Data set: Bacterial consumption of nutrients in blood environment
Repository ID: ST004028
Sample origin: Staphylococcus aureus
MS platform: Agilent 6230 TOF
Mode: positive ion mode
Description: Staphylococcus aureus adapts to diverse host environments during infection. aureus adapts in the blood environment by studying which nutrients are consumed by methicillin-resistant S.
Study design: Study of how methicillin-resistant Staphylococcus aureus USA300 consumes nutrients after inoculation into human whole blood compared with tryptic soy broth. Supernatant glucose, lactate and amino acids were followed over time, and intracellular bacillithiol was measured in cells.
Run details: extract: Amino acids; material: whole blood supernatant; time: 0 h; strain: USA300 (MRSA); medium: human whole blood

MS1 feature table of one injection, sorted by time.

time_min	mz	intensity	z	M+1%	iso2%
4.20	136.126	1.2e4	-	-	-
4.20	369.270	1.1e4	-	-	-
4.20	451.286	7.9e3	-	-	-
4.21	372.301	9.5e3	-	-	-
4.21	260.169	7.7e3	-	-	-
4.23	217.107	3.5e4	-	-	-
4.23	472.112	1.0e4	-	-	-
4.23	80.948	9.2e3	-	-	-
4.23	844.526	7.8e3	-	-	-
4.25	828.550	3.3e4	1	55	-
4.25	620.406	1.7e4	1	51	-
4.25	408.336	1.0e4	-	-	-
4.25	330.228	9.7e3	-	-	-
4.25	342.272	7.7e3	-	-	-
4.26	78.091	3.6e4	-	-	-
4.26	452.384	8.8e3	-	-	-
4.26	586.278	8.2e3	-	-	-
4.28	148.045	2.7e4	-	-	-
4.28	289.208	9.4e3	-	-	-
4.28	549.237	8.9e3	-	-	-
4.28	125.066	8.9e3	-	-	-
4.30	526.433	3.2e4	1	38	-
4.30	830.566	2.8e4	-	-	-
4.30	394.250	1.6e4	-	-	-
4.30	344.253	1.3e4	-	-	-
4.30	189.073	9.5e3	-	-	-
4.31	151.091	2.5e4	-	-	-
4.31	439.151	1.1e4	-	-	-
4.31	490.228	1.1e4	-	-	-
4.31	702.535	9.6e3	-	-	-
4.31	98.994	8.3e3	-	-	-
4.33	802.538	2.1e4	1	54	-
4.33	505.311	8.1e3	-	-	-
4.35	349.178	1.3e4	-	-	-
4.35	370.287	8.2e3	-	-	-
4.36	831.571	1.4e4	-	-	-
4.38	754.537	1.8e4	1	48	-
4.38	902.525	1.1e4	-	-	-
4.40	168.120	2.0e4	-	-	-
4.40	92.071	1.5e4	-	-	-
